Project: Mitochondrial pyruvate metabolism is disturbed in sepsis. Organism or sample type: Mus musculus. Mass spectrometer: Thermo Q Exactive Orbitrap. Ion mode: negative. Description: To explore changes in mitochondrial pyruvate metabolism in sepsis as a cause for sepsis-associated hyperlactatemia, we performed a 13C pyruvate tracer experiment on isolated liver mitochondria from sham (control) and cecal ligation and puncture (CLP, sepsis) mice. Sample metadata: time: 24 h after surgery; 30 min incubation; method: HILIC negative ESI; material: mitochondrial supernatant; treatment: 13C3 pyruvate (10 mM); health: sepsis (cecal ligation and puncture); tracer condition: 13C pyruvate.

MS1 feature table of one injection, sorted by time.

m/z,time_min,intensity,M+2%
315.199,24.85,3.2e5,-
243.170,24.86,4.0e6,-
138.092,24.86,8.5e5,-
372.201,24.86,5.4e5,-
302.196,24.87,2.1e6,-
340.138,24.87,9.2e5,-
411.121,24.87,5.8e5,-
483.307,24.87,3.6e5,-
210.077,24.87,3.1e5,-
340.174,24.88,7.3e5,-
315.227,24.89,7.3e5,-
209.118,24.89,7.2e5,-
255.207,24.89,6.7e5,-
299.204,24.90,4.5e6,-
313.183,24.90,6.7e5,-
148.062,24.90,3.1e5,-
296.149,24.91,1.4e6,-
220.097,24.91,6.2e5,-
156.106,24.91,4.0e5,-
226.151,24.92,3.9e5,-
238.108,24.93,3.3e6,-
341.206,24.93,7.3e5,-
556.360,24.93,5.4e5,-
398.126,24.93,3.2e5,-
312.180,24.94,4.1e6,-
329.206,24.94,1.0e6,-
99.009,24.94,9.2e5,-
334.177,24.94,4.0e5,-
306.133,24.95,5.8e5,-
278.139,24.95,3.1e5,-
401.328,24.98,3.7e5,-
323.196,24.98,3.6e5,-
339.300,24.99,4.3e6,-
427.317,24.99,3.8e5,-
317.206,24.99,3.3e5,-
237.160,25.00,4.8e5,-
236.096,25.00,4.5e5,-
509.359,25.01,1.9e6,-
377.274,25.01,3.5e5,-
375.277,25.02,1.1e6,-
407.254,25.02,4.9e5,-
178.124,25.02,3.9e5,-
574.387,25.02,3.5e5,-
186.077,25.03,8.4e5,-
143.127,25.03,3.3e5,-
268.154,25.04,4.4e6,-
510.363,25.04,5.9e5,-
347.232,25.05,1.7e6,-
254.175,25.06,4.7e6,-
321.180,25.06,6.0e5,-
253.168,25.06,5.4e5,-
312.144,25.07,3.3e5,-
203.056,25.07,3.0e5,-
153.092,25.08,7.1e5,-
277.191,25.08,5.0e5,-
143.108,25.09,6.4e6,-
280.199,25.09,3.3e5,-
356.079,25.09,3.2e5,-
225.149,25.10,5.3e5,-
348.235,25.10,3.7e5,-
199.145,25.10,3.5e5,-
255.179,25.11,7.2e5,-
393.201,25.11,3.5e5,-
354.190,25.12,2.5e6,-
252.196,25.13,1.6e6,-
226.139,25.13,3.2e5,-
325.175,25.13,3.1e5,-
187.134,25.14,4.0e5,-
200.093,25.14,3.4e5,-
352.156,25.16,7.2e5,-
413.264,25.18,6.5e5,-
128.072,25.20,7.7e5,-
253.200,25.20,3.1e5,-
222.113,25.21,1.4e6,-
367.295,25.21,7.9e5,-
522.355,25.21,5.4e5,-
294.134,25.21,3.6e5,-
296.204,25.22,8.2e5,-
227.176,25.22,3.7e5,-
271.202,25.22,3.5e5,-
228.150,25.22,3.4e5,-
285.189,25.23,4.6e5,-
265.131,25.23,3.9e5,-
201.149,25.24,4.5e5,-
355.258,25.25,1.5e6,-
539.370,25.25,1.4e6,-
303.227,25.25,1.1e6,-
348.193,25.25,8.3e5,-
412.142,25.25,3.9e5,-
401.264,25.25,3.6e5,-
320.185,25.25,3.5e5,-
375.212,25.25,3.1e5,-
295.201,25.26,4.8e6,-
239.176,25.26,5.4e5,-
358.241,25.26,4.1e5,-
284.186,25.27,2.6e6,-
299.196,25.28,4.2e5,-
284.149,25.29,2.5e6,-
540.374,25.29,4.0e5,-
181.123,25.29,3.3e5,-
296.185,25.29,9.4e6,-
297.217,25.29,1.9e6,-
357.237,25.29,1.8e6,-
625.443,25.30,7.7e5,-
400.233,25.30,3.2e5,-
241.144,25.31,5.2e5,-
208.101,25.31,3.5e5,-
239.148,25.31,3.3e5,-
230.175,25.31,3.3e5,-
285.217,25.31,3.1e5,-
298.220,25.32,3.9e5,-
372.321,25.32,3.4e5,-
252.160,25.33,2.1e6,-
207.150,25.33,1.0e6,-
351.263,25.33,6.5e5,-
328.248,25.33,5.0e5,-
285.152,25.33,4.2e5,-
72.993,25.33,3.8e5,-
209.105,25.34,1.5e6,-
280.154,25.34,9.9e5,-
241.191,25.34,9.9e5,-
172.958,25.34,5.6e5,-
239.128,25.36,5.1e5,-
244.174,25.36,4.7e5,-
303.191,25.38,2.7e6,-
312.126,25.38,1.3e6,-
301.212,25.38,9.8e5,-
327.227,25.39,1.8e6,-
553.386,25.39,1.3e6,-
154.124,25.39,1.2e6,-
236.201,25.39,7.7e5,-
255.171,25.39,4.6e5,-
271.173,25.39,3.3e5,-
413.301,25.41,1.1e6,-
264.244,25.41,5.9e5,-
220.134,25.41,5.1e5,-
322.162,25.41,4.9e5,-
293.163,25.41,3.4e5,-
469.328,25.41,3.0e5,-
171.150,25.42,1.8e6,-
481.328,25.42,1.2e6,-
498.354,25.42,9.5e5,-
171.122,25.42,6.8e5,-
484.339,25.42,5.6e5,-
537.354,25.42,4.0e5,-
356.261,25.42,3.1e5,-
425.337,25.43,6.5e6,4
184.170,25.43,1.6e6,-
580.470,25.43,6.1e5,-
304.194,25.43,4.0e5,-
253.155,25.43,3.1e5,-
98.061,25.44,4.2e6,-
257.186,25.44,3.5e6,-
371.253,25.44,1.4e6,-
467.312,25.44,1.1e6,-
272.149,25.44,7.3e5,-
355.294,25.44,5.5e5,-
344.169,25.44,5.0e5,-
291.170,25.44,3.3e5,-
233.118,25.45,2.1e6,-
253.144,25.45,1.2e6,-
536.370,25.45,4.4e5,-
209.154,25.45,3.9e5,-
399.285,25.47,3.7e5,-
523.375,25.48,1.3e6,-
258.189,25.48,5.2e5,-
206.155,25.49,3.4e5,-
343.258,25.50,5.0e6,-
525.391,25.50,2.4e6,-
317.206,25.52,1.7e6,-
511.375,25.52,1.4e6,-
342.190,25.52,8.3e5,-
240.155,25.52,3.3e5,-
322.195,25.52,3.2e5,-
86.061,25.52,3.2e5,-
234.121,25.52,3.1e5,-
142.124,25.53,6.0e6,-
198.150,25.53,2.9e6,-
283.238,25.53,2.2e6,-
325.212,25.54,1.1e6,-
213.149,25.54,7.8e5,-
315.180,25.54,3.5e5,-
113.024,25.55,2.1e6,-
344.261,25.55,9.9e5,-
350.232,25.55,8.8e5,-
356.278,25.56,3.7e5,-
284.241,25.57,4.2e5,-
371.290,25.57,3.8e5,-
320.198,25.60,9.8e5,-
338.288,25.61,5.7e5,-
386.253,25.61,3.9e5,-
527.370,25.61,3.2e5,-
339.227,25.62,1.8e6,-
141.092,25.64,9.1e6,-
397.306,25.64,1.1e6,-
309.169,25.64,3.8e5,-
337.284,25.65,2.3e6,-
297.181,25.65,3.4e5,-
342.299,25.66,7.1e6,-
283.103,25.66,2.3e6,-
260.165,25.66,6.2e5,-
298.274,25.69,1.2e6,-
328.284,25.70,4.7e6,-
226.181,25.70,1.7e6,-
207.051,25.70,3.1e5,-
227.128,25.71,1.9e6,-
175.910,25.71,4.0e5,-
127.113,25.71,3.7e5,-
211.134,25.72,6.7e6,-
282.170,25.72,2.9e6,-
201.149,25.72,1.5e6,-
145.087,25.72,1.3e6,-
310.237,25.73,4.4e5,-
379.222,25.74,5.4e5,-
214.144,25.75,2.4e6,-
329.287,25.75,1.0e6,-
196.170,25.75,6.3e5,-
193.123,25.75,5.4e5,-
286.201,25.76,1.8e6,-
337.211,25.76,9.2e5,-
338.196,25.76,8.6e5,-
363.227,25.76,7.6e5,-
495.343,25.76,3.2e5,-
359.225,25.77,4.2e5,-
248.165,25.77,3.4e5,-
215.148,25.77,3.1e5,-
282.198,25.78,3.4e5,-
251.152,25.80,3.2e5,-
318.227,25.81,1.1e6,-
243.159,25.81,1.0e6,-
100.077,25.81,9.6e5,-
386.309,25.81,8.2e5,-
328.230,25.81,3.3e5,-
196.134,25.82,2.3e6,-
183.139,25.82,1.4e6,-
383.290,25.84,6.3e5,-
308.185,25.85,1.4e6,-
359.253,25.85,1.3e6,-
155.108,25.85,8.1e5,-
262.144,25.85,5.6e5,-
304.167,25.85,3.7e5,-
250.217,25.86,4.2e5,-
324.180,25.87,7.2e5,-
321.253,25.87,4.8e5,-
299.196,25.87,3.3e5,-
357.310,25.88,6.9e5,-
335.209,25.88,5.1e5,-
445.186,25.88,3.6e5,-
283.190,25.88,3.6e5,-
310.201,25.89,8.5e6,-
329.243,25.89,2.0e6,-
297.046,25.90,4.3e5,-
223.133,25.91,9.4e5,-
240.196,25.91,3.7e5,-
301.220,25.91,3.3e5,-
359.195,25.91,3.2e5,-
112.002,25.91,3.1e5,-
239.059,25.92,5.7e6,-
393.238,25.92,4.1e5,-
309.181,25.92,3.9e5,-
330.246,25.92,3.8e5,-
264.196,25.93,2.3e6,-
186.150,25.93,1.7e6,-
192.139,25.93,9.1e5,-
240.059,25.93,9.0e5,-
160.893,25.93,4.3e5,-
269.222,25.93,3.9e5,-
185.118,25.93,3.7e5,-
285.189,25.93,3.1e5,-
368.206,25.94,5.0e5,-
102.056,25.97,2.0e6,-
291.170,25.97,7.2e5,-
156.895,25.97,3.8e5,-
325.284,25.97,3.7e5,-
338.268,25.97,3.7e5,-
339.190,25.97,3.4e5,-
423.321,25.97,3.2e5,-
172.134,25.98,4.1e5,-
239.128,25.98,3.5e5,-
271.173,25.99,3.3e5,-
292.191,26.00,1.8e6,-
316.211,26.00,1.3e6,-
469.364,26.00,4.6e5,-
172.909,26.00,3.2e5,-
334.248,26.00,3.6e6,-
411.321,26.00,7.4e5,-
325.200,26.00,5.7e5,-
170.910,26.00,5.0e5,-
178.911,26.00,3.5e5,-
343.222,26.00,3.2e5,-
223.028,26.01,1.8e6,-
241.056,26.01,5.3e5,-
380.206,26.01,3.6e5,-
176.909,26.02,9.1e5,-
162.893,26.02,6.5e5,-
174.908,26.02,5.6e5,-
397.233,26.02,3.3e5,-
260.165,26.02,3.2e5,-
267.207,26.03,7.8e5,-
370.233,26.03,4.2e5,-
282.225,26.03,4.0e5,-
159.894,26.03,3.8e5,-
340.303,26.03,3.1e5,-
322.201,26.04,8.0e5,-
484.375,26.05,5.2e5,-
223.121,26.07,3.1e5,-
187.134,26.08,7.5e5,-
173.909,26.08,5.5e5,-
237.136,26.08,5.4e5,-
281.175,26.08,3.3e5,-
354.226,26.11,8.1e6,-
346.258,26.11,3.7e5,-
271.202,26.12,3.7e5,-
182.155,26.12,3.3e5,-
492.344,26.13,3.4e5,-
296.204,26.13,3.4e5,-
399.285,26.13,3.2e5,-
385.305,26.14,3.9e6,-
327.264,26.14,5.1e5,-
367.222,26.14,4.2e5,-
396.311,26.14,3.1e5,-
335.232,26.15,5.7e5,-
350.195,26.15,4.3e5,-
257.194,26.17,3.4e5,-
185.118,26.19,3.3e5,-
334.177,26.19,3.1e5,-
323.196,26.20,3.3e5,-
313.164,26.21,3.8e5,-
239.067,26.22,3.1e6,-
365.243,26.22,2.0e6,-
320.198,26.22,8.2e5,-
359.209,26.22,4.4e5,-
393.347,26.22,4.0e5,-
381.311,26.22,3.6e5,-
368.315,26.23,5.5e5,-
395.254,26.24,1.2e6,-
194.155,26.24,8.2e5,-
384.201,26.24,4.5e5,-
368.279,26.24,3.2e5,-
225.160,26.24,3.5e5,-
236.105,26.25,1.2e6,-
296.131,26.25,5.5e5,-
200.093,26.25,3.2e5,-
266.212,26.26,4.3e6,-
383.253,26.27,5.0e6,-
143.127,26.27,4.0e5,-
221.154,26.28,9.6e5,-
303.227,26.28,3.5e5,-
140.108,26.29,2.2e6,-
279.207,26.29,1.5e6,-
220.146,26.29,4.9e5,-
224.075,26.29,3.6e5,-
323.232,26.31,3.2e6,-
326.196,26.31,2.3e6,-
326.232,26.32,8.2e6,-
355.222,26.32,9.7e5,-
264.160,26.33,6.3e5,-
381.238,26.34,6.3e5,-
332.162,26.34,3.4e5,-
236.129,26.35,4.3e6,-
224.129,26.35,3.5e6,-
416.021,26.35,1.8e6,-
363.227,26.35,1.1e6,-
309.169,26.35,9.0e5,-
315.191,26.35,7.8e5,-
334.201,26.35,5.0e5,-
327.199,26.35,4.6e5,-
221.165,26.35,3.7e5,-
210.186,26.35,3.6e5,-
298.220,26.35,3.5e5,-
427.353,26.36,5.1e5,-
167.071,26.36,3.6e5,-
351.227,26.37,5.8e5,-
251.176,26.37,4.7e5,-
237.132,26.38,5.6e5,-
357.209,26.39,3.8e5,-
227.176,26.40,1.7e6,-
181.171,26.40,3.8e5,-
183.186,26.41,1.6e6,-
250.180,26.41,1.2e6,-
309.253,26.41,4.5e5,-
182.155,26.41,3.2e5,-
167.108,26.42,3.9e5,-
131.071,26.42,3.4e5,-
344.261,26.43,1.3e6,-
314.232,26.43,8.8e5,-
293.222,26.43,3.9e5,-
403.236,26.43,3.6e5,-
358.241,26.43,3.1e5,-
195.139,26.44,9.9e5,-
99.006,26.44,7.9e5,-
296.222,26.44,6.8e5,-
365.279,26.44,4.0e5,-
435.285,26.44,3.8e5,-
405.274,26.44,3.5e5,-
254.212,26.45,6.6e5,-
325.248,26.45,5.5e5,-
538.386,26.46,3.8e5,-
239.165,26.47,6.2e5,-
324.180,26.47,3.8e5,-
